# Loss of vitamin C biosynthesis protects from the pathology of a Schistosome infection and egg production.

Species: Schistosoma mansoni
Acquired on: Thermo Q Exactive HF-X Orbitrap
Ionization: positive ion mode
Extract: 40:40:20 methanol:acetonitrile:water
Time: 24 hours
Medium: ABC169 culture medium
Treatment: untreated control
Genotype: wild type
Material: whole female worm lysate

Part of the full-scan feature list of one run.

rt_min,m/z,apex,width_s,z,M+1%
8.13,951.266,3.5e5,25,-,-
8.13,204.994,2.6e5,34,-,-
8.13,184.053,2.1e5,13,-,-
8.13,420.161,2.1e5,18,-,-
8.13,116.068,2.0e5,24,-,-
8.13,216.086,1.6e5,27,-,-
8.13,902.165,1.4e5,8,-,-
8.13,372.151,1.3e5,8,-,-
8.15,360.149,1.2e6,13,1,14
8.15,163.061,2.9e5,22,-,-
8.15,387.198,2.0e5,16,-,-
8.15,175.071,1.7e5,8,-,-
8.15,221.084,1.6e5,15,-,-
8.17,308.080,9.1e5,7,1,21
8.17,308.082,6.7e5,7,1,28
8.17,331.110,5.4e5,10,-,-
8.17,307.992,4.0e5,16,-,-
8.17,142.032,2.7e5,11,-,-
8.17,244.128,2.1e5,9,-,-
8.17,308.125,1.5e5,8,-,-
8.17,77.812,9.2e4,8,-,-
8.19,179.048,1.1e6,9,-,-
8.19,472.250,7.4e5,13,1,31
8.19,100.021,7.3e5,9,-,-
8.19,148.093,6.5e5,5,-,-
8.19,425.042,4.9e5,14,-,-
8.19,519.177,3.4e5,10,-,-
8.19,1002.512,2.2e5,16,-,-
8.19,406.127,2.0e5,8,-,-
8.19,504.178,1.9e5,6,-,-
8.19,810.131,1.3e5,11,-,-
8.19,213.094,1.3e5,29,-,-
8.21,218.149,2.4e6,11,1,11
8.21,233.058,9.8e5,9,-,-
8.21,171.076,9.0e5,9,-,-
8.21,162.022,4.1e5,7,-,-
8.21,291.063,3.6e5,13,-,-
8.21,77.021,3.5e5,10,-,-
8.21,473.234,3.2e5,8,-,-
8.21,149.057,2.8e5,7,-,-
8.21,615.172,2.8e5,8,-,-
8.21,412.111,2.6e5,7,-,-
8.21,423.164,2.5e5,13,-,-
8.21,328.110,2.5e5,8,-,-
8.21,245.059,2.4e5,11,-,-
8.21,206.991,2.4e5,30,-,-
8.21,290.080,2.2e5,10,-,-
8.21,246.206,2.1e5,33,-,-
8.21,77.022,1.7e5,19,-,-
8.21,370.003,1.7e5,9,-,-
8.21,172.115,1.6e5,25,-,-
8.21,372.000,1.4e5,7,-,-
8.21,248.058,1.3e5,27,-,-
8.23,244.165,1.1e6,13,1,11
8.23,306.129,1.0e6,10,1,17
8.23,301.186,3.9e5,11,-,-
8.23,225.386,3.8e5,14,-,-
8.23,76.021,3.4e5,13,-,-
8.23,335.063,3.3e5,10,-,-
8.23,344.084,2.5e5,5,-,-
8.23,637.154,2.1e5,6,-,-
8.23,332.144,1.4e5,8,-,-
8.23,760.582,1.3e5,11,-,-
8.25,381.078,1.5e6,11,1,14
8.25,368.028,3.9e5,8,-,-
8.25,329.192,3.5e5,11,-,-
8.25,347.084,3.2e5,18,-,-
8.25,274.102,3.2e5,9,-,-
8.25,131.034,1.9e5,8,-,-
8.25,490.176,1.7e5,9,-,-
8.25,213.123,1.2e5,16,-,-
8.25,114.073,1.2e5,14,-,-
8.26,148.064,7.7e5,11,-,-
8.26,85.028,6.4e5,11,-,-
8.26,352.054,5.2e5,13,-,-
8.26,332.068,4.1e5,11,-,-
8.26,192.024,3.2e5,7,-,-
8.26,374.036,2.7e5,6,-,-
8.26,227.102,2.2e5,8,-,-
8.26,84.059,2.1e5,7,-,-
8.26,120.080,1.6e5,46,-,-
8.26,228.097,1.5e5,11,-,-
8.26,90.057,1.2e5,25,-,-
8.26,576.191,1.1e5,6,-,-
8.26,568.182,1.0e5,7,-,-
8.26,90.039,9.8e4,18,-,-
8.28,249.107,1.1e6,10,-,-
8.28,994.503,3.6e5,16,-,-
8.28,84.046,2.3e5,6,-,-
8.28,148.068,2.2e5,10,-,-
8.28,130.053,2.1e5,8,-,-
8.28,258.144,2.1e5,10,-,-
8.28,286.150,1.7e5,11,-,-
8.28,895.557,1.6e5,8,-,-
8.28,345.140,1.2e5,8,-,-
8.28,199.108,1.2e5,7,-,-
8.30,331.095,4.9e5,34,-,-
8.30,345.105,1.6e5,8,-,-
8.30,546.398,1.4e5,18,-,-
8.30,994.390,1.2e5,13,-,-
8.30,202.180,1.0e5,15,-,-
8.30,272.135,7.4e4,7,-,-
8.32,994.952,2.2e5,7,-,-
8.32,347.166,1.8e5,8,-,-
8.32,707.823,1.6e5,14,2,109
8.32,245.076,1.2e5,6,-,-
8.32,264.089,9.0e4,24,-,-
8.32,590.424,8.7e4,22,-,-
8.32,310.200,8.5e4,6,-,-
8.32,333.167,8.3e4,14,-,-
8.34,113.107,6.9e4,6,-,-
8.36,74.024,2.8e5,10,-,-
8.36,953.262,1.1e5,9,-,-
8.36,399.292,7.2e4,13,-,-
8.36,145.133,6.6e4,9,-,-
8.38,88.039,1.1e6,11,-,-
8.38,262.150,1.1e6,11,1,10
8.38,212.087,3.7e5,13,-,-
8.38,289.161,3.4e5,15,-,-
8.38,178.008,1.8e5,9,-,-
8.38,378.070,1.6e5,10,-,-
8.38,125.107,1.3e5,13,-,-
8.38,173.092,7.1e4,8,-,-
8.40,527.069,2.0e5,9,-,-
8.40,273.118,1.7e5,18,-,-
8.40,193.982,1.4e5,8,-,-
8.40,533.076,1.4e5,9,-,-
8.40,264.039,1.0e5,9,-,-
8.40,215.017,8.8e4,8,-,-
8.40,118.065,8.2e4,8,-,-
8.42,511.095,7.9e5,9,1,12
8.42,328.124,4.4e5,17,-,-
8.42,99.055,3.0e5,56,-,-
8.42,199.043,1.5e5,11,-,-
8.42,97.039,1.4e5,25,-,-
8.42,372.186,1.1e5,15,-,-
8.44,201.087,6.7e5,8,-,-
8.44,72.081,5.1e5,24,-,-
8.44,126.102,1.5e5,25,-,-
8.44,169.133,1.3e5,8,-,-
8.44,177.061,1.0e5,5,-,-
8.46,259.092,6.0e5,7,-,-
8.46,91.094,3.2e5,23,-,-
8.46,247.166,3.0e5,33,-,-
8.46,72.081,2.1e5,13,-,-
8.46,275.134,1.8e5,8,-,-
8.46,96.063,1.5e5,23,-,-
8.46,168.068,1.3e5,13,-,-
8.46,150.059,1.2e5,14,-,-
8.46,159.113,1.2e5,9,-,-
8.46,247.128,1.1e5,5,-,-
8.46,228.232,6.2e4,10,-,-
8.47,90.075,9.4e4,13,-,-
8.47,220.081,9.0e4,10,-,-
8.49,205.081,2.1e6,9,1,7
8.49,331.044,8.5e5,11,-,-
8.49,303.176,6.7e5,21,-,-
8.49,732.364,2.4e5,15,-,-
8.49,130.086,2.0e5,30,-,-
8.49,401.149,1.8e5,27,-,-
8.49,399.156,1.7e5,13,-,-
8.49,742.353,1.5e5,11,-,-
8.49,762.275,1.4e5,8,-,-
8.51,261.155,8.5e5,11,1,10
8.51,353.026,1.2e5,6,-,-
8.51,963.364,9.3e4,7,-,-
8.51,228.195,7.6e4,15,-,-
8.53,234.144,1.6e6,19,1,9
8.53,227.063,2.7e5,11,-,-
8.53,888.197,1.1e5,11,-,-
8.53,301.149,7.4e4,7,-,-
8.55,275.170,1.6e6,9,1,14
8.55,285.118,1.1e6,10,1,12
8.55,298.096,8.7e5,23,-,-
8.55,731.362,6.6e5,18,2,66
8.55,401.139,6.3e5,25,1,27
8.55,263.012,6.3e5,11,-,-
8.55,241.079,5.1e5,6,-,-
8.55,278.986,4.5e5,10,-,-
8.55,257.053,3.4e5,8,-,-
8.55,372.070,3.0e5,11,-,-
8.55,950.709,3.0e5,14,-,-
8.55,312.177,2.7e5,10,-,-
8.55,951.152,2.4e5,11,-,-
8.55,730.236,2.3e5,10,-,-
8.55,147.112,2.2e5,11,-,-
8.55,742.854,1.9e5,8,-,-
8.55,587.191,1.8e5,10,-,-
8.55,458.346,1.5e5,11,-,-
8.55,1015.365,1.5e5,10,-,-
8.55,950.481,1.4e5,16,-,-
8.55,156.070,1.3e5,18,-,-
8.55,300.470,1.2e5,59,-,-
8.55,804.189,1.2e5,6,-,-
8.55,178.058,1.1e5,16,-,-
8.55,224.127,1.0e5,9,-,-
8.55,116.107,9.5e4,8,-,-
8.55,279.093,8.7e4,14,-,-
8.57,284.170,5.6e5,13,-,-
8.57,347.228,3.5e5,10,-,-
